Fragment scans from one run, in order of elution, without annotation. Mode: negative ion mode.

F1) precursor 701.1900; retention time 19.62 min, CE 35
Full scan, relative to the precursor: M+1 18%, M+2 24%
MZ	rel_int (%)
665.247	100.0
539.216	4.5
503.081	2.5
485.278	1.1
443.052	2.7
383.235	2.1
341.071	1.2

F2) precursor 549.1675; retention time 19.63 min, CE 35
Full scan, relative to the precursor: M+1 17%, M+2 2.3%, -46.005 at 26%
MZ	rel_int (%)
531.000	2.2
503.232	100.0
437.184	3.9
323.102	1.1

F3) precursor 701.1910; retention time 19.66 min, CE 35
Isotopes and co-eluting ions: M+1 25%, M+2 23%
MZ	rel_int (%)
665.336	100.0
539.294	4.7
503.047	3.0
485.182	1.1
442.912	3.1
412.930	1.0
383.199	1.7
341.068	1.7

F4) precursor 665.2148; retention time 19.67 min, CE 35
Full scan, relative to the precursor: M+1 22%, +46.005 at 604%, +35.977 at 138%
MZ	rel_int (%)
619.313	1.0
597.834	3.2
593.469	1.2
577.176	1.4
567.151	1.3
545.293	1.3
503.023	2.0
485.238	36.3
467.150	1.3
442.835	19.0
425.170	1.8
383.180	100.0
340.932	25.8
322.941	8.4
292.797	1.5
281.073	1.4
221.108	6.0

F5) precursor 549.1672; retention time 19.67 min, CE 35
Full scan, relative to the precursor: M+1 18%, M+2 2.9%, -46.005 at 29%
MZ	rel_int (%)
531.381	1.0
503.313	100.0
437.122	7.6
323.175	3.2

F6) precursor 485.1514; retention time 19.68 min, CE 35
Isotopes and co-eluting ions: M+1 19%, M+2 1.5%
MZ	rel_int (%)
423.249	5.9
383.136	17.9
341.224	100.0
323.080	6.4
178.976	2.9

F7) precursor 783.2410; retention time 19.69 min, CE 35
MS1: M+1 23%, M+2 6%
MZ	rel_int (%)
667.341	1.4
665.264	100.0

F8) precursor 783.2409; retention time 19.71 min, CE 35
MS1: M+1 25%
MZ	rel_int (%)
666.360	1.3
665.267	100.0
611.694	1.2
503.398	1.8

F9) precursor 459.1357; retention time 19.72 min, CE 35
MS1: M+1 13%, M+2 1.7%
MZ	rel_int (%)
440.988	100.0
429.823	20.9
415.356	22.9
413.269	55.8
412.366	63.2
397.103	32.2
396.374	21.5
381.233	13.9
374.760	16.1
358.207	14.4
350.754	12.4
345.401	13.8
342.192	19.0
341.299	17.8
329.344	13.1
328.293	32.2
314.358	20.6
200.895	23.1

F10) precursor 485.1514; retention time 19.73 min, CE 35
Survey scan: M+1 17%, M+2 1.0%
MZ	rel_int (%)
440.972	1.1
423.154	5.1
395.079	1.3
383.210	12.6
364.227	1.5
349.941	1.1
341.162	100.0
323.089	10.1

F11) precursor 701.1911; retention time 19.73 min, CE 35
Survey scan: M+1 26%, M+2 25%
MZ	rel_int (%)
667.311	25.3
666.250	68.9
665.268	100.0
541.137	3.9
540.314	1.9
504.033	1.2
503.030	1.9
442.845	2.5
383.144	2.4
340.883	2.8

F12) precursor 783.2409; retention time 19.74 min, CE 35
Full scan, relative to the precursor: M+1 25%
MZ	rel_int (%)
668.377	1.7
666.344	100.0
665.290	43.4

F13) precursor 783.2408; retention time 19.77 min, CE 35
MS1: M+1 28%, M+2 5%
MZ	rel_int (%)
665.284	100.0

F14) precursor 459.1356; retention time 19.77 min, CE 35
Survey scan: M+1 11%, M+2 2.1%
MZ	rel_int (%)
443.286	55.2
441.416	32.3
440.763	36.1
415.211	25.9
412.502	100.0
402.719	39.2
399.368	28.3
397.230	51.0
355.275	22.0
341.871	36.7
328.121	50.5
327.319	33.5
324.767	35.4
320.309	60.8
307.359	27.3
290.090	21.1
281.292	29.5
191.196	31.7

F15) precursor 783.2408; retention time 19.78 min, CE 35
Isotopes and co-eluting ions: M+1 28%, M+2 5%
MZ	rel_int (%)
747.772	1.4
666.322	100.0
665.300	58.4

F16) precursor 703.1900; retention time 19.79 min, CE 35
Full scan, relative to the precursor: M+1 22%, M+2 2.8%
MZ	rel_int (%)
667.380	23.3
666.300	56.9
665.239	100.0
541.260	3.3
540.357	1.3
504.160	1.1
503.086	4.4
485.267	2.2
442.892	3.5
385.394	1.3
383.315	1.5
341.113	2.7

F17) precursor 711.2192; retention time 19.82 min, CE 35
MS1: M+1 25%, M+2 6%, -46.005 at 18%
MZ	rel_int (%)
691.353	1.3
690.490	1.2
665.252	100.0
638.898	2.1
538.459	1.2
369.135	2.0
341.166	1.3
328.156	1.2

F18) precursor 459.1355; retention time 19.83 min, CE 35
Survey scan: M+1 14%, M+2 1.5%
MZ	rel_int (%)
442.018	53.9
440.853	77.4
418.993	12.3
414.772	22.0
413.149	22.6
412.073	49.9
397.138	9.8
383.374	14.3
382.173	7.2
369.804	23.3
359.818	16.8
352.866	8.3
345.291	6.7
343.351	56.0
342.352	100.0
327.108	12.0
314.347	31.0
288.115	25.3

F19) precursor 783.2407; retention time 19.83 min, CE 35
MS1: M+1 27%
MZ	rel_int (%)
721.585	1.0
666.323	100.0
665.303	53.4

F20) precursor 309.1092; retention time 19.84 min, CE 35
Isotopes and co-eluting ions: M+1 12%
MZ	rel_int (%)
291.131	81.5
273.238	1.9
180.009	3.5
167.021	1.7
127.924	100.0

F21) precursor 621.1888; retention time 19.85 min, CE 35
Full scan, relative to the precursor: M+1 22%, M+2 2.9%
MZ	rel_int (%)
612.369	24.6
585.277	3.3
577.263	6.3
576.236	4.7
547.182	6.3
522.937	3.1
504.273	10.6
503.238	100.0
483.332	11.0
442.805	2.1
412.809	6.8
385.162	7.8
279.213	4.7
211.017	6.9
179.074	2.9

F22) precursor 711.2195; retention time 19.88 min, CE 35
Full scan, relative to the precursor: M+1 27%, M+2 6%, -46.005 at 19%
MZ	rel_int (%)
665.359	100.0
622.875	1.4
400.379	1.2
291.351	1.7

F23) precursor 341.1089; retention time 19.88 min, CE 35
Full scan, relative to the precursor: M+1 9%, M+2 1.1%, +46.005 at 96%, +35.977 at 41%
MZ	rel_int (%)
295.133	2.1
280.939	2.0
178.988	100.0
160.910	17.5
149.091	4.3
142.996	20.9
130.918	6.0
124.975	1.8
118.948	14.8
112.986	19.1
100.889	7.0

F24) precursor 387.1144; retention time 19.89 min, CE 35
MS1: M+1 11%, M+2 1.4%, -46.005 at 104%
MZ	rel_int (%)
341.151	100.0

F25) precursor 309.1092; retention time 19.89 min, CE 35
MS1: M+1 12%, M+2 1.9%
MZ	rel_int (%)
291.208	100.0
273.032	7.7
249.288	3.0
180.186	10.5
167.120	3.9
128.057	96.5

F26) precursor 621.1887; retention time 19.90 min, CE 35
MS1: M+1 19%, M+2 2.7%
MZ	rel_int (%)
610.209	2.3
602.954	2.0
598.286	5.8
577.190	9.6
554.135	8.8
527.955	8.3
525.166	2.0
504.986	9.4
503.304	100.0
452.310	3.5
311.148	4.2
278.876	13.4

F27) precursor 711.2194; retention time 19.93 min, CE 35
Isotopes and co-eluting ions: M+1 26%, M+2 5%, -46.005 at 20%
MZ	rel_int (%)
675.119	1.2
667.253	1.5
665.266	100.0
518.923	1.5

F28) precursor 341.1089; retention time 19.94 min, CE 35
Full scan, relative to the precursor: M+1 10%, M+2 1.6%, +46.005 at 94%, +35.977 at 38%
MZ	rel_int (%)
281.036	2.6
178.984	100.0
160.989	24.0
148.917	6.1
143.040	23.7
130.907	8.6
124.998	1.8
118.981	14.2
112.951	25.6
100.961	6.4

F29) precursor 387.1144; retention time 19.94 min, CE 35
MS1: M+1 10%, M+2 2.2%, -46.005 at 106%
MZ	rel_int (%)
341.231	100.0

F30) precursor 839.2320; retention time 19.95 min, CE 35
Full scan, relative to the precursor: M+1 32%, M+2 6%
MZ	rel_int (%)
751.214	70.0
721.243	24.1
702.875	9.4
689.692	23.1
685.650	11.9
666.116	100.0
557.014	44.4
497.202	94.2
393.053	28.0
275.222	32.2

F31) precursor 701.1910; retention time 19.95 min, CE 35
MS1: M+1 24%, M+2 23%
MZ	rel_int (%)
667.301	20.2
666.267	56.7
665.253	100.0
552.206	1.6
541.295	2.3
504.120	1.3
503.059	3.4
445.167	1.1
444.095	1.3
383.023	1.2
341.180	4.9

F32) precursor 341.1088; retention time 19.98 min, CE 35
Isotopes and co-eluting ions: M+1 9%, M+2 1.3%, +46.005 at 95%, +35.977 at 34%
MZ	rel_int (%)
322.961	1.1
281.011	2.1
179.048	100.0
160.986	18.6
142.892	21.9
125.017	2.6
118.932	12.4
112.996	19.3
100.976	7.1

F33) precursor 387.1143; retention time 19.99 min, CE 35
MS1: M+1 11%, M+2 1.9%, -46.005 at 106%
MZ	rel_int (%)
341.197	100.0

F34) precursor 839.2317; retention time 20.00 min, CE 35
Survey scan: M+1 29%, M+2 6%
MZ	rel_int (%)
821.490	12.8
803.027	44.3
802.344	24.7
793.465	68.5
703.095	59.0
686.138	61.3
665.314	100.0
501.345	44.7
453.060	32.9

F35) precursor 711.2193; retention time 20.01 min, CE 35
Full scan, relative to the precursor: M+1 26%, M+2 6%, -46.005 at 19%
MZ	rel_int (%)
668.054	11.0
667.308	100.0
666.253	35.5
647.405	19.7
595.047	25.5
591.946	3.6
578.728	11.3
559.549	6.9
537.653	4.8
521.429	12.5
491.148	8.1
371.160	6.7
331.291	3.6

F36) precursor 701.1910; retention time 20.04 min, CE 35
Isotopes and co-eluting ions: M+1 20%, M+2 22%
MZ	rel_int (%)
665.264	100.0
539.246	3.1
503.070	2.5
485.182	1.7
442.992	1.4
383.317	1.4
341.053	2.1

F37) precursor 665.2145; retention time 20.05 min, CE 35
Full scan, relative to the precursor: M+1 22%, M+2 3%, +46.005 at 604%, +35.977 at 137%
MZ	rel_int (%)
597.798	2.9
567.540	1.0
545.307	1.6
503.344	2.2
485.258	27.0
458.731	1.4
442.870	11.1
425.365	2.1
383.253	100.0
341.085	31.6
323.108	3.2
305.237	1.2
221.043	6.3

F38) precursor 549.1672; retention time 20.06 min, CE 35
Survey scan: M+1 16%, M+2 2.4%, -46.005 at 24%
MZ	rel_int (%)
530.963	1.4
503.233	100.0

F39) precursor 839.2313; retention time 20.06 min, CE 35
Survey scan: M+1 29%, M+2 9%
MZ	rel_int (%)
821.337	11.1
820.587	18.6
721.518	22.4
665.270	100.0
620.071	11.1
615.391	14.3

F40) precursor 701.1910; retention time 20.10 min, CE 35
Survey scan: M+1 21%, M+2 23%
MZ	rel_int (%)
665.364	100.0
539.134	2.9
503.200	2.4
485.154	1.3
443.053	3.6
383.252	1.9
341.133	2.4

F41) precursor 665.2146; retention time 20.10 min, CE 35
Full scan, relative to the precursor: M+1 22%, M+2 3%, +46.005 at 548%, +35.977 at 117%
MZ	rel_int (%)
647.653	1.1
597.736	3.1
545.174	3.2
541.358	1.8
502.899	2.6
485.287	28.1
442.897	15.8
425.190	3.3
412.888	2.2
408.263	1.2
383.174	100.0
341.064	28.7
323.150	4.8
305.062	2.3
221.124	4.8

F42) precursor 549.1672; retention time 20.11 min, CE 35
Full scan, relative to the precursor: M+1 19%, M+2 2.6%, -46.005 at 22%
MZ	rel_int (%)
530.647	1.2
503.306	100.0

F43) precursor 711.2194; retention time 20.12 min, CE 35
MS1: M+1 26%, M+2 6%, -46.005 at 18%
MZ	rel_int (%)
694.387	17.5
669.691	6.8
667.497	100.0
666.188	45.8
595.263	35.3
538.639	7.5
532.209	4.2
526.210	18.9
520.326	16.0
365.918	11.1

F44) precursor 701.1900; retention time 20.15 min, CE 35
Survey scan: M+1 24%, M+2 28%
MZ	rel_int (%)
665.344	100.0
539.216	3.4
503.139	2.3
485.158	1.1
443.038	2.5
383.299	2.6
341.062	2.3

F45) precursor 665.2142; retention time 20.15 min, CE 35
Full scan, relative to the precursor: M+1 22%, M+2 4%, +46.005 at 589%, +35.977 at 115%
MZ	rel_int (%)
657.182	1.3
647.802	1.2
602.070	1.4
597.801	4.3
552.108	2.3
502.919	2.5
485.300	24.5
473.238	1.4
443.023	14.4
425.186	2.7
413.094	1.2
412.441	1.6
407.343	1.4
383.146	100.0
341.055	24.4
323.213	2.7
280.776	1.6
221.096	3.3

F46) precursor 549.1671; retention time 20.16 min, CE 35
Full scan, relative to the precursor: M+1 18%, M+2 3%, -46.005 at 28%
MZ	rel_int (%)
503.250	100.0

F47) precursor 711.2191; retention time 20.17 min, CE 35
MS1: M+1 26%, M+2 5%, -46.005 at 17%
MZ	rel_int (%)
703.558	29.3
695.009	47.4
676.854	20.4
668.815	35.1
667.341	100.0
666.216	55.4
628.301	56.1
621.277	47.4
595.018	28.6
491.346	54.7
479.246	84.7
211.125	18.7

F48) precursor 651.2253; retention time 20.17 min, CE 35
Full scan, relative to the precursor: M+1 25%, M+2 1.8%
MZ	rel_int (%)
627.345	1.3
615.191	2.6
562.873	1.6
553.140	1.1
515.175	1.8
503.384	4.6
309.184	100.0
291.215	7.0

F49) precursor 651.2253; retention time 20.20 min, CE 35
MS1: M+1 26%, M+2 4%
MZ	rel_int (%)
633.190	3.1
615.295	3.2
607.059	1.6
553.495	1.1
384.245	1.4
309.142	100.0
291.164	14.1

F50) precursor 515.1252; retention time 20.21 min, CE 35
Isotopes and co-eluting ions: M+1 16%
MZ	rel_int (%)
497.036	47.5
483.539	22.6
478.891	21.1
476.947	63.4
469.349	100.0
468.536	23.7
457.197	65.7
448.134	46.3
443.057	15.2
429.793	25.7
424.882	41.0
341.763	8.9
336.816	16.3
295.117	8.9
261.254	13.9
217.040	44.2
172.961	48.2

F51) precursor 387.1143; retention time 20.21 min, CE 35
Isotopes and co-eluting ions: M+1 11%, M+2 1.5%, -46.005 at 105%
MZ	rel_int (%)
343.787	1.1
342.139	100.0
341.179	12.2

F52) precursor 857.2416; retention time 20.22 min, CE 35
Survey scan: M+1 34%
MZ	rel_int (%)
821.570	8.9
820.946	22.2
766.740	31.8
756.309	56.2
742.333	18.7
727.455	27.1
575.128	34.7
524.680	100.0
503.031	15.3

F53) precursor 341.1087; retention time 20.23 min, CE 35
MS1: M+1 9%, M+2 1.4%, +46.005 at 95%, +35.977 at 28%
MZ	rel_int (%)
305.983	4.8
298.745	4.2
281.742	6.7
227.145	13.7
226.268	4.3
180.011	91.1
178.911	100.0
177.046	3.9
161.879	29.6
160.908	26.5
150.055	9.8
144.007	10.7
143.034	11.3
130.929	6.8
118.918	17.5
113.896	8.9
112.984	14.8
100.898	10.4

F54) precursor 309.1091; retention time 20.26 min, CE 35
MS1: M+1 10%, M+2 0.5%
MZ	rel_int (%)
291.177	86.5
273.206	1.9
264.993	1.0
249.017	1.6
180.047	4.6
167.126	1.7
127.945	100.0

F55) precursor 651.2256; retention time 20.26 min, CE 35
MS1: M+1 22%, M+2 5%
MZ	rel_int (%)
633.264	1.9
607.022	2.3
553.511	2.4
503.237	4.0
467.332	2.2
459.024	1.2
433.036	2.8
309.168	100.0
291.145	14.4
247.058	2.0

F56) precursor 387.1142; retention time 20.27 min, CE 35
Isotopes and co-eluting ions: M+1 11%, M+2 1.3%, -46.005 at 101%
MZ	rel_int (%)
342.140	100.0
341.191	11.2
259.015	1.7

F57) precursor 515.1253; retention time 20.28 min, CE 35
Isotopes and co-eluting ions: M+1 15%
MZ	rel_int (%)
497.373	33.3
488.900	29.3
479.035	75.7
470.760	87.5
469.109	57.9
431.407	43.0
430.790	100.0
408.803	29.2
399.265	40.8
398.271	61.4
386.476	50.8
370.134	72.9
364.170	32.6
363.270	40.8
296.962	68.8
232.997	28.6
172.989	86.5
172.033	46.6

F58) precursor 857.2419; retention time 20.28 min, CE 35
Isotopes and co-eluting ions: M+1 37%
MZ	rel_int (%)
848.354	54.7
821.673	38.6
815.120	18.4
804.941	47.9
798.099	12.8
666.392	24.0
665.341	100.0
664.699	13.4
605.309	10.3
601.811	16.1
546.985	35.0
425.255	14.1

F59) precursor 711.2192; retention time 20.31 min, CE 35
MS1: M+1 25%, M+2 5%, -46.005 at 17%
MZ	rel_int (%)
690.695	1.9
665.270	100.0
369.037	2.7
341.144	2.1

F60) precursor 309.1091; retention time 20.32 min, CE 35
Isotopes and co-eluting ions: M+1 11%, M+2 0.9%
MZ	rel_int (%)
291.135	85.5
273.147	2.3
179.971	2.6
166.977	2.5
127.917	100.0

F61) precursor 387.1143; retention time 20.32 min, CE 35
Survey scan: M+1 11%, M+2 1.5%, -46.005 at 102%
MZ	rel_int (%)
344.978	2.9
344.032	2.0
342.149	100.0
341.104	7.1
258.896	1.8

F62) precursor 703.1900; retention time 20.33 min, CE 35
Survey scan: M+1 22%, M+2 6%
MZ	rel_int (%)
667.329	32.3
666.263	76.7
665.278	100.0
657.122	1.2
552.204	2.0
541.241	5.9
540.411	3.0
504.775	1.3
503.074	4.2
485.132	2.4
444.052	1.2
443.119	3.2
414.104	1.6
413.342	1.1
383.246	1.8
343.075	1.5
342.144	1.1
341.105	1.3

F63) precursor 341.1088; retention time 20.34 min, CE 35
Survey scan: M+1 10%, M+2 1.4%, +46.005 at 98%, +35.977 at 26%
MZ	rel_int (%)
323.992	14.1
306.080	11.8
270.190	12.6
226.166	18.2
179.952	100.0
179.035	90.5
161.970	5.5
160.939	12.7
143.936	34.6
120.122	6.4
119.053	12.0
112.862	8.1
102.077	12.6

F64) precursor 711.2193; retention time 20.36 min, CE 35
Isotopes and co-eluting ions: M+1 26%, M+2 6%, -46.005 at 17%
MZ	rel_int (%)
690.313	2.1
673.305	1.1
665.190	100.0
621.032	2.3
619.162	1.1

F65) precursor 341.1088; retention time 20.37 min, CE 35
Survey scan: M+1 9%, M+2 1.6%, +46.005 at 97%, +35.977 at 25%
MZ	rel_int (%)
280.930	2.0
178.969	100.0
160.943	17.8
148.974	3.8
143.073	18.7
130.990	5.3
125.047	2.7
118.965	14.7
112.964	16.0
101.016	5.8

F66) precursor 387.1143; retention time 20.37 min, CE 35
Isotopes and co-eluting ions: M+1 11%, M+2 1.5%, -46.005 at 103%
MZ	rel_int (%)
341.252	100.0

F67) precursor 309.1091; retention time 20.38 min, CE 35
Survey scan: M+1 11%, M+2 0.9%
MZ	rel_int (%)
291.142	93.1
273.182	1.5
180.101	3.9
167.072	2.4
127.955	100.0

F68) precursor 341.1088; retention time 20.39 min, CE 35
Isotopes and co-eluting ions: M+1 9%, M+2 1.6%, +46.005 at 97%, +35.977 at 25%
MZ	rel_int (%)
323.693	4.5
314.035	10.8
306.095	4.2
297.743	6.6
253.867	4.9
180.003	100.0
178.889	97.9
161.930	31.8
161.062	31.4
149.028	4.1
143.974	24.8
143.044	32.7
130.828	6.3
119.925	11.6
118.940	9.1
113.940	16.9
112.904	16.8
101.045	11.9

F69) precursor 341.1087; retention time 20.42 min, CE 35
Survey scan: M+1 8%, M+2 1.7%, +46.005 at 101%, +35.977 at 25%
MZ	rel_int (%)
281.142	1.4
220.860	1.1
179.005	100.0
160.952	17.6
149.079	2.0
142.996	22.9
131.014	6.1
125.044	2.2
119.002	14.6
112.889	15.3
100.938	7.6

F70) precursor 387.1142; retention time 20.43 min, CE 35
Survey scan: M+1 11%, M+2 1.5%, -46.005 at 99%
MZ	rel_int (%)
341.135	100.0

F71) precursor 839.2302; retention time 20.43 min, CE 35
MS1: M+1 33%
MZ	rel_int (%)
821.222	100.0
795.219	22.4
780.657	26.5
741.493	13.5
710.400	9.6
497.160	64.2
495.084	36.4
486.465	81.0
422.430	45.9
393.178	20.2

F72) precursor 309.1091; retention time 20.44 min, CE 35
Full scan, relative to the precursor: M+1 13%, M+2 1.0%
MZ	rel_int (%)
292.086	100.0
291.147	9.1
274.046	3.9
267.187	1.8
266.102	2.8
249.148	1.5
180.142	1.8
167.130	2.3
129.009	36.7
127.907	92.6

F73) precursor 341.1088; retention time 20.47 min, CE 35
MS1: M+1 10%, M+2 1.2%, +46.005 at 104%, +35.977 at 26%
MZ	rel_int (%)
280.996	1.4
178.990	100.0
160.959	20.2
148.931	5.0
143.003	15.2
130.922	8.3
125.038	3.4
118.990	14.9
112.988	16.5
100.982	7.0

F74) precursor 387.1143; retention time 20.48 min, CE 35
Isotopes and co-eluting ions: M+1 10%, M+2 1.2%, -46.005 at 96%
MZ	rel_int (%)
341.148	100.0

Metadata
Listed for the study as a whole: food metagenome, blank sample
Instrument: LTQ-FT (Thermo Fisher Scientific)
Sample: organism: food metagenome; food: Tofu
Study: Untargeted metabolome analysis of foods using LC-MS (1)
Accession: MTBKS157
